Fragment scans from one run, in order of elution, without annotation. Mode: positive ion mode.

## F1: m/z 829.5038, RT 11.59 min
- medium [5-30%]: 133.1014	198.1043	270.3188	276.1188	375.1725	483.2954	484.3003	494.6020	519.2863	520.3180	523.3916	535.2700	547.3204	557.4886	575.8715	595.5042	687.5010	697.4857	698.4902	751.4374	761.6334	763.5291	765.5807	766.5727	773.5244	783.4991	785.3275	825.5626	825.6597	826.5613	826.7976	827.5673	827.6283
- strong [>30%]: 761.5207	762.5240	764.5682

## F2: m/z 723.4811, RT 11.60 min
- medium [5-30%]: 258.1098	311.9341	355.2546	397.2347	437.2364	511.2010	544.5204	545.4485	719.6024	720.5367	720.8096
- strong [>30%]: 139.0753	142.9371	186.8775	232.1727	285.2437	311.2595	320.8574	339.2882	375.2458	411.2321	441.2451	469.2792	479.3047	495.2965	496.2881	523.3042	530.4641	586.4826	685.4373	686.4470	719.5172	719.8230	720.4995	721.4384	721.4879

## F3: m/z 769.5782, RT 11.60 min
- medium [5-30%]: 141.0526	145.0488	173.1408	185.1321	203.0484	226.9531	233.2019	243.0854	281.0754	307.2309	313.2753	325.2153	345.2090	430.9176	436.8411	441.2910	465.2648	469.2831	495.2967	498.3143	498.9140	517.2783	518.2872	519.2977	523.3273	566.9017	697.4908	698.4960	702.6456	765.5782	766.5675	767.5707
- strong [>30%]: 491.2643	497.3077	767.4880	769.5825

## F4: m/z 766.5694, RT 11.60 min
- weak [<5%]: 133.0670	150.1382	158.9683	233.1915	239.2343	269.1551	313.2760	348.2815	442.3578	466.2011	482.3091	497.3058	522.6046	535.3620	566.9081	567.8800	589.4968	699.5054	719.5035	763.0487	764.4479
- medium [5-30%]: 163.0368	226.9529	302.2243	362.9222	430.9187	465.2623	469.2849	498.3109	506.2897	697.4873	698.5042	763.5266	766.5796
- strong [>30%]: 762.5273	764.5691

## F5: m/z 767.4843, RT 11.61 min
- weak [<5%]: 106.0641	158.9652	205.1575	226.9528	311.1880	314.2799	393.1025	428.8434	430.9116	466.2659	497.3021	498.9054	523.3179	523.6059	553.4475	566.8918	589.4828	590.5096	604.0418	605.4857	610.0933	634.8714	637.3915	655.8084	699.4998	702.8649	761.5134	765.3833
- medium [5-30%]: 465.2624	697.4857	698.4850	762.5255	763.5298
- strong [>30%]: 764.5648	765.5688	767.4888

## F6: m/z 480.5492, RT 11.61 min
- weak [<5%]: 213.2436	215.1035	254.2890	256.2621	279.1954	282.2869	340.3509	341.0820	365.2717	397.6657	441.1179	441.2961	443.0639	464.5162	477.3250	477.4223	478.2369	478.2881
- medium [5-30%]: 439.1324	442.3068
- strong [>30%]: 480.5521

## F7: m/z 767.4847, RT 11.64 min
- medium [5-30%]: 95.1073	117.0881	142.9634	163.0619	201.2015	228.0011	313.0770	317.1724	324.3056	333.3111	335.3238	350.3679	362.9989	393.3290	439.3245	443.4437	467.3699	479.4532	495.4054	498.4120	567.0062	764.1425
- strong [>30%]: 125.9650	357.2271	465.3539	466.3555	497.4124	521.4012	523.7062	542.4706	589.6082	620.2755	697.6247	763.6821	764.7173	765.7256

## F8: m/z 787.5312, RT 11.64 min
- weak [<5%]: 101.0422	113.1203	203.0920	226.9971	243.1404	245.1465	259.1412	335.3355	373.3108	406.4083	441.3503	469.4421	496.3962	509.4553	512.4204	513.3310	561.4174	563.4205	580.5968	702.9547	719.5933	723.4792	725.6365	725.6810	745.6375	783.1214	784.6965	785.7645
- medium [5-30%]: 469.3766	495.3917	509.4090	510.4170	519.3965	717.6431	724.6526
- strong [>30%]: 723.6531

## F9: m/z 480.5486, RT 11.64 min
- strong [>30%]: 153.0801	256.3195	295.0780	374.8778	439.2577	441.2187	442.3922	478.5819

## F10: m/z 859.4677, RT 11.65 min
- weak [<5%]: 118.1242	205.2023	237.2626	308.2599	329.3003	377.3407	447.3674	475.4040	494.6776	495.6645	501.4582	520.6813	524.4717	561.4379	605.3598	621.5750	623.4573	629.4458	646.6058	770.8924	771.5723	787.6877	787.7389	789.6994	796.6711	855.6951	859.4560
- medium [5-30%]: 495.3952	583.3661	724.6578	725.6594	755.7343	788.6993	857.7155	857.7986
- strong [>30%]: 723.6505

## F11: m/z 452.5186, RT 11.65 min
- strong [>30%]: 187.0755	188.0762	227.0613	228.2717	250.9431	315.2610	385.2465	393.3961	409.3953	449.4501	450.3025	450.4669

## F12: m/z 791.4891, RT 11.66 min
- weak [<5%]: 97.0668	100.1127	135.1734	147.1797	159.0296	203.1370	221.1419	227.0444	237.2116	299.1953	301.2064	311.2742	441.4196	470.4726	487.4363	496.5028	509.4817	509.5307	519.5236	537.5543	543.5109	548.6282	598.7346	651.7364	722.8530	726.8108	760.9310
- medium [5-30%]: 469.4715	495.4950	725.8137	746.7880	787.8502	788.8641	789.8442
- strong [>30%]: 723.8029	724.8042

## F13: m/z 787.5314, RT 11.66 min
- weak [<5%]: 117.1490	135.1688	145.1095	173.1434	185.1248	227.0445	311.3886	312.3850	429.4904	439.4532	469.5611	496.5012	512.5159	520.5208	561.5342	586.7141	649.7051	718.7750	719.7571	722.8560	725.8159	756.8509	772.8223	783.8356	784.9341	785.8549	785.9519
- medium [5-30%]: 469.4765	495.5015	509.5156	519.5065	650.7064	745.7903	746.7915
- strong [>30%]: 723.8017	724.8048

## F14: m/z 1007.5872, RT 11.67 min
- medium [5-30%]: 97.0687	161.1996	185.2158	227.0446	308.2574	351.3431	421.3073	477.4886	494.7717	495.7748	505.5381	509.8127	531.7130	539.5131	568.1498	588.7130	659.6331	661.6690	666.5992	692.8186	724.6632	747.9773	777.8111	799.8799	801.8742	805.8643	855.7922	941.9990	943.0078	963.4711	1003.1405	1005.0731	1005.2123	1005.8726
- strong [>30%]: 939.9933	940.9962

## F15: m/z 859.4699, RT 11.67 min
- weak [<5%]: 259.1918	496.4969	498.4995	561.5402	563.7076	782.8216	840.8849	851.6391
- medium [5-30%]: 159.0257	265.3203	285.2708	295.0665	299.3505	307.3179	325.3453	335.2730	349.3570	353.4171	447.4687	481.5253	494.7738	495.4985	495.7856	497.5183	583.4975	638.0715	657.8953	725.8073	729.9999	788.8630	789.8434	856.0191	857.6393	857.8881
- strong [>30%]: 723.8036	724.8076

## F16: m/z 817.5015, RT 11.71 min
- weak [<5%]: 157.1006	230.9960	243.9473	259.0879	261.0776	353.2556	362.9199	469.2828	521.2997	533.3020	536.2846	682.0123	749.6611	769.5033	814.5408	815.5433
- medium [5-30%]: 226.9501	301.0884	409.2185	495.2916	519.2889	557.4520	586.4818	587.4843	688.5025	748.5087	751.5274	752.5392	770.4911	771.4787	813.6054	814.6246	815.6260
- strong [>30%]: 747.5027	749.5173	750.5236

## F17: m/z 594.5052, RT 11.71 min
- medium [5-30%]: 119.0469	142.9390	160.0734	164.9244	184.8818	212.1284	226.9482	249.1476	252.8780	257.2455	268.3148	284.2525	297.3358	312.3329	313.2722	320.2867	320.8605	325.1530	337.2759	345.1920	358.1995	367.2667	411.1205	449.2891	492.5685	525.1108	550.9952	575.5027	578.4189	591.3909	591.4855	591.8729	592.3573	592.4734	592.8822
- strong [>30%]: 594.5106

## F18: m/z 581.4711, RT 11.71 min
- medium [5-30%]: 122.0978	161.1302	174.9409	185.2121	226.9512	254.2851	267.0741	269.3101	283.3170	287.1052	339.0807	371.1638	380.9635	405.3698	436.4764	446.8455	492.5426	493.5569	518.5228	560.4966	564.5233	577.8612	578.3254	578.5101	578.5839	578.6733	579.3495	579.4092	579.6136	579.7382	579.9091
- strong [>30%]: 581.4774

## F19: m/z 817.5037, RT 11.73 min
- weak [<5%]: 211.2015	281.0555	325.2200	337.2712	356.1815	396.2272	452.5201	467.2794	470.2920	495.2891	496.2908	586.2423	587.3464	722.1005	730.2045	737.5753	751.0798	771.5059	813.6375	814.0561	814.5453	814.6288	815.0900	815.6141
- medium [5-30%]: 469.2725	519.3008	521.3084	522.3028	747.5015	751.5189	752.5251	772.4861	815.5076	817.5002
- strong [>30%]: 749.5145	750.5186

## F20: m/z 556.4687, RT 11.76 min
- medium [5-30%]: 255.2847	262.2512	263.2545	264.2342	264.2689	273.2593	275.1276	280.2745	311.2805	312.3348	487.4734	505.4630	517.4730	518.4885	520.5208	536.5022	537.5006	538.5260	553.6052	554.4457	554.5447	554.5889
- strong [>30%]: 535.4876	556.4633

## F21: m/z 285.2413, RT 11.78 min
- medium [5-30%]: 109.1433	111.1371	137.1629	178.2006	187.1480	193.2283	201.9577	227.2369
- strong [>30%]: 211.2447	229.2620	283.2166

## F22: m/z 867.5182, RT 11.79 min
- weak [<5%]: 259.1253	300.1309	521.3961	540.4155	543.3980	571.4114	584.5474	585.5787	591.4013	778.6946	797.2396	797.6836	861.5530	863.7220
- medium [5-30%]: 225.1533	313.3379	336.2957	403.9498	497.4121	498.4088	537.3976	544.4070	572.5016	583.4001	649.5715	661.5790	800.8632	802.7099	803.6981	821.6784	865.6801	865.7933	865.8898
- strong [>30%]: 799.6951	800.7010	801.7072

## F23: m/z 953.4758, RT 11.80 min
- medium [5-30%]: 164.9499	226.9945	259.1172	281.1134	299.1372	299.1833	308.0065	399.3303	469.3702	500.4261	509.3604	509.4209	519.4571	521.4094	522.4224	532.5914	561.4042	725.8487	747.6607	748.6603	751.6758	751.7474	766.7374	771.6628	799.6743	817.6749	819.6858	885.3606	907.6671	908.6528	949.5564	950.9146	951.7808	951.8350
- strong [>30%]: 749.6678	750.6709

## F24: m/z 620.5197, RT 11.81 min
- medium [5-30%]: 164.9529	289.3165	312.3508	325.2624	340.4222	358.4383	383.0799	538.5906	556.5778	603.5847	617.6226
- strong [>30%]: 136.1557	138.0787	142.9772	207.1480	296.1071	299.2633	311.3595	313.3260	481.4892	522.7209	550.5959	555.4479	555.6309	559.4615	568.5995	583.6156	589.4633	600.5753	602.5645	617.5524	617.6536	618.5472	618.6030	618.6401

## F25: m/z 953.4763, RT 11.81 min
- medium [5-30%]: 123.1366	158.9917	176.1423	195.1066	226.9979	305.9322	404.3109	431.0058	447.3926	461.4315	469.3731	494.6713	509.3794	510.4088	542.3436	561.4117	579.6647	605.3528	741.4807	747.6512	751.6726	771.6590	789.6329	818.6688	818.7648	839.6441	867.0150	886.6307	907.6580	909.6623	933.8785	949.8240	949.8962	950.8964
- strong [>30%]: 749.6692	750.6754

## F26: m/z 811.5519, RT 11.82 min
- medium [5-30%]: 131.1074	146.1468	162.1653	231.0401	239.2876	306.2769	330.0943	352.8713	409.2771	469.3787	497.4134	505.3482	513.3641	513.7352	521.3962	521.4702	535.3986	540.4307	551.6030	553.5636	568.0016	572.6555	597.6201	617.5250	706.6567	709.5170	744.5626	747.6494	748.6479	750.6746	766.7007	769.6313	771.6570	807.7172	808.1937
- strong [>30%]: 749.6683

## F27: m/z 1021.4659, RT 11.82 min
- medium [5-30%]: 226.9982	259.1243	291.1544	319.2272	359.3660	411.3456	411.3779	443.3584	457.0337	495.6715	509.3650	537.4086	548.3400	560.9172	561.4090	585.3866	599.6315	622.6701	631.4279	738.5687	746.6443	748.7344	751.6788	771.6532	772.6625	775.7443	815.6427	840.6673	884.6371	952.8432	975.6755	975.8812	976.6842	1019.0047
- strong [>30%]: 749.6710	750.6705

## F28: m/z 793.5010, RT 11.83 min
- weak [<5%]: 235.0643	255.0635	257.2423	280.1667	313.2742	359.2535	399.2181	447.9064	465.3091	466.2647	469.2990	475.3273	491.2789	492.2800	494.5666	497.3132	510.3026	592.8079	616.4927	623.4774	662.4412	696.5705	709.3922	723.5057	724.5048	727.1296	729.5023	731.4243	770.0092	789.5037	790.4479	790.5115	791.5129	791.5747
- medium [5-30%]: 465.2620
- strong [>30%]: 793.5021

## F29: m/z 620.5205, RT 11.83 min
- medium [5-30%]: 124.0054	142.9338	164.9310	197.0735	207.1402	210.1185	216.9297	226.1185	235.1284	250.2484	282.3129	313.2764	316.2779	324.3640	340.3549	345.2290	355.2861	395.1840	439.5047	488.9756	495.5333	499.4532	508.8379	550.4794	556.4939	576.7279	582.9969	585.3541	587.5520	600.4539	604.8287	617.4276	617.5092	618.4196	618.4703
- strong [>30%]: 620.5217

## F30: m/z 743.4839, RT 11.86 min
- weak [<5%]: 155.0662	164.0406	169.1320	183.0724	193.0062	277.1721	285.2439	311.2551	336.9280	356.2122	362.9208	423.2865	465.2580	466.2595	519.2855	549.4870	566.5567	608.8824	628.9489	677.5214	682.9252	697.4877	707.5001	740.5948	741.5778
- medium [5-30%]: 163.0358	332.2897	337.2675	441.2607	442.2635	469.2793	547.4622	601.4145	740.3998	740.5120
- strong [>30%]: 743.4816

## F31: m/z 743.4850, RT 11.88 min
- medium [5-30%]: 154.0806	163.0687	185.0839	219.1453	219.2426	226.9946	285.2129	318.2736	337.3413	441.4391	455.4035	465.3977	489.4124	494.6733	519.4008	574.5873	602.5387	609.6266	647.0518	666.9187	679.4116	679.4479	681.8108	709.5252	741.7288	741.9440
- strong [>30%]: 285.2975	441.3514	465.3550	469.3675	547.5869	601.5325

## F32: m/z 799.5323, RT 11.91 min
- medium [5-30%]: 97.0542	173.1122	182.1528	185.0808	239.2854	297.3451	303.3025	337.3379	360.3291	363.0091	395.3597	397.2935	445.4988	459.4159	481.4547	483.5052	521.4155	522.4152	594.5151	664.6703	729.4969	731.6545	732.5953	759.1797	797.7670	797.9818
- strong [>30%]: 227.0024	313.3369	430.9979	497.4137	498.4193	543.3992	662.5717	664.5721	796.7514	797.6597

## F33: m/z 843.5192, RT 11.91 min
- weak [<5%]: 219.2583	263.1905	267.2523	299.2598	309.3014	311.3246	313.3298	363.3583	470.3876	495.4573	535.3635	535.3978	547.4581	584.5720	743.7355	773.6681	778.7007	798.6863	839.7139	840.6842	841.6578	841.7390
- medium [5-30%]: 291.2500	299.1348	469.3712	495.3935	521.4142	583.5598	586.5685	777.6934	797.6735	839.8454	840.8487	841.8539
- strong [>30%]: 775.6923	776.6965

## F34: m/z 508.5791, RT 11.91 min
- strong [>30%]: 236.2858	250.3058	264.3199	279.2551	286.3583	315.3414	374.9500	449.5244	463.2252	471.8992	491.5747	492.5880	493.5748	505.4049	506.6791

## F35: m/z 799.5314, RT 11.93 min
- weak [<5%]: 96.0884	109.0264	136.1103	226.9557	239.1850	239.2400	243.0870	262.9866	281.0620	286.2376	313.2818	335.2637	441.2910	498.3177	499.3374	509.3889	519.2935	521.3071	544.2999	585.4877	601.5172	662.4692	732.6080	736.5839	752.6599	764.4787	765.5632	796.5668	796.6620	796.6839	797.4901
- medium [5-30%]: 497.3143	543.2972	797.1122	797.6056
- strong [>30%]: 799.5391

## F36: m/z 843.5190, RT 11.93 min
- weak [<5%]: 158.9608	185.0454	211.2060	285.2534	287.2318	352.2459	430.9290	494.5709	495.2921	496.2970	497.3145	583.4306	584.4306	586.4551	587.4568	637.4082	743.5834	778.5513	798.5262	840.5627	840.8268
- medium [5-30%]: 203.0540	259.0821	291.1919	469.2795	498.3093	547.3331	585.4505	773.5302	777.5405	797.5165	839.6733	840.6799	841.6858
- strong [>30%]: 775.5383	776.5384

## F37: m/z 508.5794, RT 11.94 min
- weak [<5%]: 156.9845	184.2151	208.2044	236.2378	252.2671	256.2978	257.2647	265.2747	282.2795	284.9997	308.8167	437.1114	453.7834	471.0915	474.4798	475.4691	493.4865	494.4735	505.3102	505.4436	506.3990	506.5180
- medium [5-30%]: 264.2677	270.3122	284.2979	492.4805	506.5759
- strong [>30%]: 508.5855

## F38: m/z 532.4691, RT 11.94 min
- weak [<5%]: 218.9850	260.2406	268.9363	270.3167	284.2965	285.2383	376.9634	378.7973	449.2159	451.7924	461.2293	471.7916	495.3104	507.8358	529.5592	530.3767
- medium [5-30%]: 226.9550	336.8143	529.3623	530.5285
- strong [>30%]: 532.4751

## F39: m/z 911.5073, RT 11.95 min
- weak [<5%]: 146.1194	226.9525	262.2125	324.2943	368.2462	454.4409	469.3032	490.4762	494.2700	495.2926	516.5157	522.3073	586.4850	587.2516	613.2558	631.2543	643.4330	647.4277	740.5974	773.5238	780.4655	809.8060	843.4755	865.4937	898.8483	909.6257
- medium [5-30%]: 494.5727	495.5837	497.3116	519.2897	777.5449	907.5096	908.7138	909.5474
- strong [>30%]: 775.5384	776.5443

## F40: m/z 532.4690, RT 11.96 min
- weak [<5%]: 238.2590	248.1256	261.3073	270.3151	313.0489	321.1544	334.3163	394.7230	408.4955	422.4631	459.2388	469.4290	475.3686	489.8013	491.3928	496.8213	512.4969	529.4442	530.3842	530.4749
- medium [5-30%]: 226.9525	530.5252
- strong [>30%]: 532.4727

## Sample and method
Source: Cyanobacteria
Instrument: maXis
Preparation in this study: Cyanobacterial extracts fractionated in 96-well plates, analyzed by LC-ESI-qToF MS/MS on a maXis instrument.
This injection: method: LC-ESI-qToF MS/MS, maXis
Title: Cyanobacteria
Accession: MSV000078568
